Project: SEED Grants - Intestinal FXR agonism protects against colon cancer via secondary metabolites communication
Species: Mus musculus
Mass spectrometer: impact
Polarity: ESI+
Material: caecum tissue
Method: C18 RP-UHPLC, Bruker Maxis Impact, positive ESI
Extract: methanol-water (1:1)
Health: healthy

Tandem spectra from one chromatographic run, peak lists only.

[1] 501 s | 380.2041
strong (>30%): 170.9928 174.9868 185.0083 189.0039 199.0250 203.0187
medium (5-30%): 130.9986 142.9962 176.9830 190.9994

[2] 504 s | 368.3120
strong (>30%): 140.0696 368.3112
medium (5-30%): 110.0596 111.0431 112.0758 128.0696 141.0716 240.2642 290.2811 350.3016

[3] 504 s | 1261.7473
strong (>30%): 204.0845 366.1355
medium (5-30%): 186.0735 367.1389 572.5201
weak (<5%): 126.0545 138.0541 168.0634 205.0849 554.5095

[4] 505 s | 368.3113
strong (>30%): 128.0692 140.0693 368.3126
medium (5-30%): 83.0484 111.0423 112.0756 129.0754 240.2657 290.2802 350.3000

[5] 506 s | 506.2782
strong (>30%): 197.1163 211.1312
medium (5-30%): 137.0587 195.1024 198.1170 210.1252 212.1328 496.2659
weak (<5%): 213.1407 389.3471

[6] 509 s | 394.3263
strong (>30%): 128.0696 140.0690 394.3269
medium (5-30%): 110.0602 112.0762 141.0736 166.0840 266.2807 376.3145
weak (<5%): 122.0601

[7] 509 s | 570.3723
strong (>30%): 197.1156 211.1304 570.3716
medium (5-30%): 198.1172 212.1334
weak (<5%): 196.1077 210.1249 213.1385 263.1802 555.3598

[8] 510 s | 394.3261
strong (>30%): 140.0688 394.3270
medium (5-30%): 95.0850 112.0752 128.0699 166.0847 266.2812 316.2959 376.3158
weak (<5%): 141.0724

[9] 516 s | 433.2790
strong (>30%): 151.0746 188.1045 203.1168 216.1368 231.1471 375.2040 433.2762
medium (5-30%): 191.1014 376.2131 377.2165

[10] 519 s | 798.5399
strong (>30%): 538.5123 539.5170
medium (5-30%): 211.1308 308.2914 326.3009 520.5153 540.5190
weak (<5%): 536.5002 537.5029 541.5201

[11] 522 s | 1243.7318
strong (>30%): 204.0847 366.1344
medium (5-30%): 186.0730 205.0869 367.1371 536.4952
weak (<5%): 144.0649 168.0640 264.2678 518.4853

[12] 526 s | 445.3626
strong (>30%): 165.0895
medium (5-30%): 149.0955 164.0791 177.0900 185.1294 191.1051 203.1023 205.1198 427.3502 428.3577

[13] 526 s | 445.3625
strong (>30%): 165.0900
medium (5-30%): 163.1084 175.1103 177.0886 189.0914 191.1026 203.1044 205.1198 428.3572 429.3629

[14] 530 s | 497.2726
strong (>30%): 211.1310 353.6965
medium (5-30%): 197.1151 210.1250 212.1346 288.1557 354.1988 412.1687 495.2573 497.2667

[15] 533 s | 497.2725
strong (>30%): 211.1317
medium (5-30%): 197.1168 210.1259 212.1356 353.6982 354.1981 436.2454 495.2538 497.2681
weak (<5%): 353.1879

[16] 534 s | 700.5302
strong (>30%): 184.0712 276.2656
medium (5-30%): 244.2281 259.2366 277.2637 282.2412 340.2803 502.4575 503.4623 521.4748

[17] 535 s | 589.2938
strong (>30%): 301.1505
medium (5-30%): 273.1540 288.1435 302.1553 587.5453
weak (<5%): 274.1644 289.1448 299.1338 303.1575 424.1277

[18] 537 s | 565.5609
strong (>30%): 282.2754 310.3079
medium (5-30%): 281.2880 283.2796 299.3035 309.3213 311.3107 327.3333 528.5057 563.3635

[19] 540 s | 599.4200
strong (>30%): 599.4197
medium (5-30%): 99.0487 121.0264 209.2486 211.1297 248.1447 299.0894 329.0684 398.3844 512.7011

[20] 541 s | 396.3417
strong (>30%): 128.0684 140.0696 396.3416
medium (5-30%): 110.0577 141.0703 147.1147 161.1313 268.2958 318.3108 378.3295

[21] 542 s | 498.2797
strong (>30%): 211.1311 498.2826
medium (5-30%): 162.9044 210.1220 212.1353 495.2949 496.2928
weak (<5%): 242.1171 355.2046 495.8303

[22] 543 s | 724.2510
strong (>30%): 683.2252 684.2286 685.2257
medium (5-30%): 667.1919 686.2286
weak (<5%): 101.0708 415.1029 580.5334 627.1618 669.1920

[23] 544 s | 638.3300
strong (>30%): 223.0500 279.1116 453.1184 509.1813 621.3041
medium (5-30%): 215.1395 271.2027 335.1735 510.1812 565.2409

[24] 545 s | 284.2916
strong (>30%): 284.2927
medium (5-30%): 192.8723 210.8822 215.8893 228.8927 233.8973 238.8680 246.9018 258.8844 266.2783

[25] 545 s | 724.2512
strong (>30%): 683.2236 684.2329 685.2244
medium (5-30%): 184.0716 686.2239
weak (<5%): 197.1173 627.1588 667.1873 669.1887 703.2386

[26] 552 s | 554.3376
strong (>30%): 128.0724 156.0841 282.2715 310.2533 355.2760 427.3712 428.3788 521.4108 538.4146 539.4184

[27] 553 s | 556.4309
strong (>30%): 556.4304
medium (5-30%): 159.0747 427.3671 428.3795 478.4010 479.3854 538.4290 539.4254
weak (<5%): 208.0324 300.2982

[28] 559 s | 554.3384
strong (>30%): 156.0840 172.0775 310.2520 409.3194 554.3354
medium (5-30%): 154.0670 282.2761 311.2550 317.0939 355.2754

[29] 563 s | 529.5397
strong (>30%): 529.5418
medium (5-30%): 142.9366 184.8861 527.4233
weak (<5%): 196.1192 215.0084 242.8514 256.0193 361.2211 527.5311

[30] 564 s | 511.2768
strong (>30%): 142.9366
medium (5-30%): 128.0273 147.1128 195.1711 202.1204 217.1617 301.2313 358.2308 386.2678 387.2638
